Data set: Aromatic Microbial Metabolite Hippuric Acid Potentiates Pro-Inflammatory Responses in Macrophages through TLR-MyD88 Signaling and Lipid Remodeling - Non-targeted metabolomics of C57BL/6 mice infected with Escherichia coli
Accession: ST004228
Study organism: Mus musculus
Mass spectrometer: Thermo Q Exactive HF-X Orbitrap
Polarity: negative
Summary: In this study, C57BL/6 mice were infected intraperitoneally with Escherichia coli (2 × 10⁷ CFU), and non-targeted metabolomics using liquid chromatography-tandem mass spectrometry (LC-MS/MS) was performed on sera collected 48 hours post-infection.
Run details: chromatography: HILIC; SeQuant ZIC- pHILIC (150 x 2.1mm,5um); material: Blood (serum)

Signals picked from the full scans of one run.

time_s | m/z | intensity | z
1062 | 94.993 | 6.7e5 | -
1062 | 174.953 | 6.2e5 | -
1062 | 636.850 | 9.6e4 | -
1063 | 196.939 | 3.8e6 | -
1063 | 414.859 | 2.9e5 | -
1063 | 274.873 | 1.2e5 | -
1063 | 461.867 | 1.1e5 | -
1063 | 350.908 | 1.1e5 | -
1063 | 527.889 | 9.2e4 | -
1064 | 174.970 | 1.2e5 | -
1066 | 86.975 | 2.1e6 | -
1067 | 219.176 | 4.2e6 | -
1067 | 84.009 | 2.0e6 | -
1067 | 78.959 | 1.0e6 | -
1068 | 157.123 | 5.6e6 | -
1068 | 93.001 | 1.1e6 | -
1068 | 174.961 | 6.2e5 | -
1069 | 101.061 | 5.2e6 | -
1069 | 174.965 | 1.2e5 | -
1071 | 115.076 | 4.7e6 | -
1071 | 87.732 | 1.2e5 | -
1071 | 410.850 | 1.2e5 | -
1071 | 350.934 | 1.2e5 | -
1072 | 129.092 | 2.6e6 | -
1072 | 174.952 | 5.9e5 | -
1075 | 94.981 | 5.3e6 | -
1075 | 121.029 | 4.8e6 | -
1075 | 196.939 | 3.3e6 | -
1076 | 157.123 | 5.5e6 | -
1076 | 115.076 | 5.0e6 | -
1076 | 87.045 | 3.9e6 | -
1076 | 73.030 | 2.8e6 | -
1076 | 171.139 | 2.0e6 | -
1076 | 194.906 | 1.8e6 | -
1076 | 94.993 | 7.7e5 | -
1077 | 129.092 | 2.5e6 | -
1078 | 350.907 | 9.3e4 | -
1080 | 86.975 | 1.7e6 | -
1080 | 158.950 | 1.7e5 | -
1080 | 74.994 | 1.5e5 | -
1081 | 157.123 | 5.5e6 | -
1081 | 115.076 | 4.8e6 | -
1081 | 121.029 | 4.5e6 | -
1081 | 73.029 | 2.7e6 | -
1081 | 78.959 | 1.2e6 | -
1081 | 549.848 | 1.3e5 | -
1081 | 250.883 | 1.1e5 | -
1081 | 393.876 | 9.1e4 | -
1083 | 94.981 | 5.4e6 | -
1083 | 219.175 | 4.2e6 | -
1083 | 194.906 | 2.0e6 | -
1083 | 275.882 | 1.3e6 | -
1083 | 152.035 | 7.1e5 | -
1084 | 116.929 | 2.2e6 | -
1084 | 196.895 | 4.3e5 | -
1084 | 200.953 | 2.4e5 | -
1084 | 178.884 | 1.5e5 | -
1084 | 648.823 | 1.5e5 | -
1084 | 88.988 | 1.2e5 | -
1085 | 350.908 | 1.1e5 | -
1086 | 101.061 | 5.1e6 | -
1086 | 194.906 | 1.9e6 | -
1086 | 96.970 | 1.0e6 | -
1086 | 80.965 | 2.6e5 | -
1087 | 143.108 | 4.6e6 | -
1087 | 94.993 | 9.2e5 | -
1087 | 407.838 | 1.7e5 | -
1090 | 86.975 | 2.0e6 | -
1090 | 216.934 | 9.0e4 | -
1092 | 143.108 | 4.6e6 | -
1092 | 713.841 | 9.1e4 | -
1093 | 93.035 | 5.4e6 | -
1093 | 101.061 | 5.0e6 | -
1093 | 234.936 | 1.4e6 | -
1093 | 89.024 | 1.2e6 | -
1093 | 256.872 | 5.1e5 | -
1093 | 352.925 | 4.2e5 | -
1093 | 724.833 | 2.7e5 | -
1093 | 396.861 | 2.7e5 | -
1093 | 702.850 | 1.6e5 | -
1093 | 582.805 | 1.2e5 | -
1093 | 68.721 | 1.1e5 | -
1093 | 748.791 | 9.5e4 | -
1094 | 94.981 | 5.4e6 | -
1094 | 121.029 | 4.2e6 | -
1094 | 84.009 | 2.2e6 | -
1095 | 86.975 | 1.9e6 | -
1096 | 274.891 | 9.0e4 | -
1097 | 196.939 | 2.8e6 | -
1098 | 143.108 | 4.7e6 | -
1098 | 736.806 | 9.4e4 | -
1098 | 350.907 | 9.3e4 | -
1100 | 93.001 | 1.2e6 | -
1101 | 73.029 | 2.7e6 | -
1101 | 748.777 | 9.4e4 | -
1102 | 115.076 | 4.6e6 | -
1102 | 350.933 | 1.1e5 | -
1103 | 78.959 | 1.2e6 | -
1104 | 121.030 | 4.3e6 | -
1104 | 279.233 | 2.0e5 | -
1105 | 134.923 | 1.5e5 | -
1106 | 196.939 | 2.6e6 | -
1106 | 171.139 | 2.0e6 | -
1106 | 89.024 | 1.1e6 | -
1106 | 94.993 | 1.1e6 | -
1106 | 78.959 | 1.1e6 | -
1106 | 174.952 | 6.4e5 | -
1106 | 274.873 | 9.0e4 | -
1107 | 813.799 | 9.0e4 | -
1109 | 157.123 | 5.5e6 | -
1109 | 101.061 | 5.0e6 | -
1109 | 824.788 | 9.2e4 | -
1110 | 73.029 | 2.8e6 | -
1110 | 94.993 | 9.7e5 | -
1110 | 254.881 | 9.0e4 | -
1110 | 528.889 | 8.9e4 | -
1111 | 115.076 | 4.6e6 | -
1111 | 174.953 | 6.4e5 | -
1111 | 357.910 | 9.0e4 | -
1112 | 94.981 | 5.3e6 | -
1112 | 93.035 | 5.2e6 | -
1112 | 101.061 | 4.8e6 | -
1112 | 87.045 | 3.9e6 | -
1112 | 129.092 | 2.6e6 | -
1112 | 116.929 | 2.0e6 | -
1112 | 93.001 | 1.2e6 | -
1112 | 89.024 | 1.2e6 | -
1112 | 176.961 | 9.2e5 | -
1112 | 276.880 | 3.2e5 | -
1112 | 174.976 | 1.8e5 | -
1112 | 549.856 | 1.3e5 | -
1113 | 157.123 | 5.3e6 | -
1113 | 196.939 | 2.4e6 | -
1113 | 272.924 | 5.2e5 | -
1113 | 726.794 | 4.1e5 | 1
1113 | 87.731 | 1.6e5 | -
1113 | 564.831 | 1.3e5 | -
1114 | 174.977 | 1.1e5 | -
1115 | 84.009 | 2.0e6 | -
1115 | 583.803 | 9.1e4 | -
1117 | 234.936 | 1.6e6 | -
1117 | 358.907 | 2.9e5 | -
1117 | 726.809 | 1.5e5 | -
1117 | 116.964 | 1.1e5 | -
1117 | 436.884 | 8.9e4 | -
1118 | 248.887 | 2.8e5 | -
1118 | 388.868 | 1.9e5 | -
1118 | 350.908 | 1.3e5 | -
1118 | 274.873 | 1.0e5 | -
1119 | 174.944 | 1.2e5 | -
1120 | 94.981 | 5.0e6 | -
1120 | 91.931 | 8.9e4 | -
1121 | 87.045 | 3.7e6 | -
1121 | 94.993 | 1.0e6 | -
1121 | 374.867 | 4.9e5 | -
1121 | 550.831 | 3.9e5 | -
1121 | 174.938 | 2.1e5 | -
1121 | 450.846 | 1.1e5 | -
1122 | 157.123 | 5.2e6 | -
1122 | 84.009 | 2.0e6 | -
1122 | 392.877 | 1.6e6 | -
1122 | 372.891 | 3.2e5 | -
1122 | 406.841 | 2.4e5 | -
1123 | 73.030 | 2.7e6 | -
1123 | 171.139 | 1.7e6 | -
1123 | 174.962 | 4.4e5 | -
1123 | 174.967 | 9.9e4 | -
1126 | 101.061 | 4.7e6 | -
1126 | 120.972 | 1.8e5 | -
1128 | 94.990 | 5.6e5 | -
1128 | 156.950 | 1.1e5 | -
1129 | 84.009 | 2.1e6 | -
1129 | 214.937 | 5.4e5 | -
1129 | 249.885 | 2.4e5 | -
1129 | 350.934 | 1.2e5 | -
1130 | 526.885 | 1.9e6 | -
1130 | 550.843 | 4.2e5 | -
1130 | 548.855 | 1.7e5 | -
1130 | 434.833 | 1.3e5 | -
1130 | 408.836 | 1.0e5 | -
1131 | 86.975 | 1.9e6 | -
1131 | 216.925 | 8.9e5 | -
1131 | 572.825 | 3.0e5 | -
1131 | 174.976 | 1.8e5 | -
1131 | 174.939 | 1.4e5 | -
1132 | 374.879 | 1.4e6 | -
1132 | 94.993 | 1.2e6 | -
1132 | 89.024 | 1.0e6 | -
1134 | 101.061 | 4.9e6 | -
1134 | 87.045 | 3.8e6 | -
1134 | 312.913 | 2.2e5 | -
1134 | 452.844 | 1.1e5 | -
1135 | 230.914 | 2.8e5 | -
1136 | 174.961 | 3.7e5 | -
1137 | 93.035 | 4.4e6 | -
1137 | 94.993 | 1.2e6 | -
1137 | 86.975 | 1.1e6 | -
1137 | 352.859 | 4.2e5 | -
1137 | 430.837 | 1.2e5 | -
1137 | 174.976 | 9.9e4 | -
1138 | 116.928 | 4.3e6 | -
1138 | 234.924 | 2.6e6 | -
1138 | 252.934 | 1.0e6 | -
1138 | 312.901 | 3.2e5 | -
1138 | 96.960 | 2.6e5 | -
1138 | 294.890 | 2.1e5 | -
1139 | 90.971 | 5.5e5 | -
1139 | 330.912 | 4.1e5 | 1
1139 | 235.923 | 1.2e5 | -
1139 | 92.929 | 1.0e5 | -
1140 | 94.981 | 5.8e6 | -
1140 | 117.929 | 8.8e5 | -
1140 | 90.934 | 2.2e5 | -
1141 | 172.970 | 1.9e5 | -
1143 | 114.934 | 4.0e5 | -
1143 | 252.896 | 9.1e4 | -
1144 | 121.030 | 4.0e6 | -
1144 | 272.883 | 1.2e6 | -
1144 | 117.929 | 1.1e6 | 1
1144 | 218.921 | 3.8e5 | -
1144 | 216.854 | 2.2e5 | -
1144 | 196.905 | 1.5e5 | -
1145 | 195.906 | 1.8e6 | 1
1145 | 192.911 | 5.5e5 | -
1145 | 118.927 | 2.2e5 | -
1146 | 101.061 | 4.8e6 | -
1146 | 265.148 | 8.8e5 | 1
1146 | 78.959 | 2.9e5 | -
1146 | 273.883 | 2.5e5 | 1
1146 | 350.861 | 2.3e5 | 1
1146 | 312.172 | 1.4e5 | -
1147 | 163.113 | 1.2e6 | -
1147 | 115.040 | 8.3e5 | -
1147 | 112.986 | 7.0e5 | -
1147 | 412.873 | 1.2e5 | -
1148 | 236.931 | 2.0e5 | -
1149 | 258.913 | 2.5e5 | -
1149 | 416.867 | 2.1e5 | -
1149 | 196.903 | 2.1e5 | -
1151 | 93.035 | 5.3e6 | -
1151 | 101.061 | 5.1e6 | -
1151 | 115.076 | 4.9e6 | -
1153 | 156.946 | 3.2e6 | -
1153 | 408.889 | 1.1e5 | -
1154 | 235.122 | 2.3e5 | -
1154 | 256.906 | 2.1e5 | -
1154 | 274.916 | 2.1e5 | -
1154 | 390.891 | 1.7e5 | -
1154 | 436.841 | 1.3e5 | -
1154 | 278.887 | 1.2e5 | -
1154 | 356.908 | 1.1e5 | -
1154 | 254.919 | 9.7e4 | -
1155 | 121.029 | 4.4e6 | -
1155 | 325.185 | 8.9e5 | 1
1155 | 311.169 | 8.3e5 | -
1155 | 90.010 | 1.4e5 | -
1155 | 389.189 | 1.0e5 | -
1156 | 115.076 | 4.9e6 | -
1156 | 208.098 | 2.0e5 | -
1156 | 194.910 | 1.1e5 | -
1156 | 352.893 | 1.0e5 | -
1157 | 138.020 | 5.8e6 | -
1157 | 157.123 | 5.4e6 | -
1157 | 143.108 | 5.0e6 | -
1159 | 129.092 | 2.7e6 | -
1159 | 250.948 | 1.9e5 | -
1159 | 406.903 | 1.7e5 | 1
1160 | 204.913 | 9.6e4 | -
1161 | 115.076 | 5.2e6 | -
1161 | 87.045 | 4.0e6 | -
1161 | 233.191 | 3.0e5 | 1
1161 | 328.925 | 1.9e5 | -
1161 | 408.027 | 1.1e5 | -
1161 | 314.886 | 1.0e5 | -
1161 | 314.909 | 9.6e4 | -
1162 | 172.958 | 2.9e6 | -
1162 | 166.994 | 9.4e5 | -
1162 | 76.970 | 4.4e5 | -
1162 | 228.932 | 2.9e5 | -
1162 | 105.936 | 2.2e5 | -
1162 | 248.973 | 2.0e5 | -
1162 | 310.902 | 1.2e5 | -
1162 | 184.968 | 9.1e4 | -
1163 | 101.061 | 5.6e6 | -
1163 | 121.029 | 4.7e6 | -
1163 | 171.139 | 1.9e6 | -
1163 | 188.939 | 2.3e5 | -
1163 | 166.957 | 1.6e5 | -
1164 | 170.997 | 6.5e5 | -
1164 | 154.947 | 3.8e5 | -
1164 | 122.968 | 2.4e5 | -
1164 | 133.066 | 1.5e5 | -
1164 | 134.973 | 1.3e5 | -
1165 | 100.986 | 6.2e5 | -
1165 | 232.925 | 3.9e5 | -
1165 | 173.957 | 2.7e5 | -
1168 | 129.092 | 3.0e6 | -
1169 | 115.076 | 5.7e6 | -
1169 | 143.108 | 5.6e6 | -
1169 | 121.029 | 5.0e6 | -
1169 | 93.001 | 1.2e6 | -
1170 | 87.045 | 4.4e6 | -
1170 | 112.986 | 1.0e6 | -
1170 | 235.954 | 1.3e5 | -
1171 | 141.011 | 3.4e5 | -
1172 | 96.970 | 9.9e5 | -
1172 | 143.008 | 1.1e5 | -
1173 | 121.030 | 4.9e6 | -
1173 | 194.906 | 4.1e6 | -
1173 | 129.092 | 2.9e6 | -
1173 | 78.959 | 3.2e5 | -
1175 | 89.024 | 1.3e6 | -
1175 | 112.986 | 1.2e6 | -
1175 | 166.994 | 8.9e5 | -
1175 | 74.991 | 3.5e5 | -
1175 | 174.947 | 2.0e5 | -
1176 | 73.030 | 3.1e6 | -
1176 | 252.924 | 1.2e5 | -
1177 | 115.040 | 9.3e5 | -
1178 | 87.045 | 4.5e6 | -
1178 | 112.986 | 1.2e6 | -
1178 | 96.970 | 1.0e6 | -
1178 | 396.865 | 1.1e5 | -
1179 | 76.970 | 5.4e5 | -
1179 | 94.993 | 3.4e5 | -
1179 | 351.311 | 3.4e5 | -
1179 | 126.905 | 1.3e5 | -
1180 | 116.929 | 3.4e6 | -
1180 | 172.958 | 2.0e6 | -
1180 | 89.024 | 1.2e6 | -
1180 | 75.009 | 4.8e5 | -
1183 | 74.991 | 2.9e5 | -
1184 | 129.092 | 3.1e6 | -
1184 | 94.993 | 2.6e5 | -
1184 | 137.940 | 2.3e5 | -
1184 | 233.872 | 1.1e5 | -
1185 | 93.001 | 1.0e6 | -
1186 | 112.986 | 1.4e6 | -
1186 | 163.113 | 1.3e6 | -
1186 | 234.872 | 1.5e5 | -
1186 | 105.970 | 9.4e4 | -
1187 | 73.030 | 3.2e6 | -
1187 | 237.125 | 1.7e6 | -
1187 | 199.170 | 1.2e6 | -
1187 | 238.870 | 1.6e5 | -
1187 | 411.090 | 1.5e5 | -
1187 | 239.872 | 9.0e4 | -
1188 | 171.139 | 2.3e6 | -
1188 | 75.009 | 7.4e5 | -
1188 | 95.980 | 5.9e5 | -
1188 | 203.111 | 1.0e5 | -
1191 | 96.970 | 1.0e6 | -
1192 | 94.993 | 1.6e5 | -
1193 | 87.045 | 4.6e6 | -
1193 | 129.092 | 3.2e6 | -
1193 | 166.054 | 2.9e6 | -
1193 | 135.945 | 6.6e5 | -
1193 | 76.970 | 5.5e5 | -
1193 | 74.991 | 3.2e5 | -
1194 | 240.871 | 2.4e5 | -
1194 | 194.940 | 1.9e5 | -
1194 | 237.871 | 1.4e5 | -
1195 | 121.029 | 5.2e6 | -
1195 | 73.029 | 3.2e6 | -
1195 | 172.958 | 1.8e6 | -
1196 | 116.929 | 3.1e6 | -
1196 | 96.977 | 3.5e5 | -
1200 | 242.873 | 9.4e4 | -
1201 | 172.958 | 2.0e6 | -
1201 | 115.040 | 9.7e5 | -
1202 | 236.871 | 1.1e5 | -
1204 | 75.009 | 1.0e6 | 1
1205 | 232.025 | 1.8e5 | -
1205 | 297.917 | 9.2e4 | -
1207 | 121.029 | 5.3e6 | -
1208 | 73.029 | 3.1e6 | -
1208 | 84.009 | 1.5e6 | -
1208 | 166.994 | 9.7e5 | -
1210 | 171.139 | 2.5e6 | -
1211 | 116.928 | 2.7e6 | -
1211 | 112.986 | 1.8e6 | -
1211 | 76.970 | 4.3e5 | -
1211 | 143.915 | 2.0e5 | -
1212 | 158.127 | 6.2e5 | -
1212 | 204.973 | 1.3e5 | -
1213 | 121.029 | 5.7e6 | -
1213 | 166.994 | 9.2e5 | -
1213 | 152.035 | 8.3e5 | -
1215 | 194.906 | 2.1e6 | -
1215 | 89.024 | 1.4e6 | -
1215 | 76.970 | 4.3e5 | -
1217 | 199.170 | 1.1e6 | -
1218 | 121.029 | 5.2e6 | -
1218 | 380.862 | 9.2e4 | -
1221 | 116.928 | 2.5e6 | -
1223 | 75.009 | 1.3e6 | -
1223 | 85.030 | 5.6e5 | -
1223 | 320.895 | 1.7e5 | -
1227 | 87.045 | 4.9e6 | -
1227 | 89.024 | 1.4e6 | -
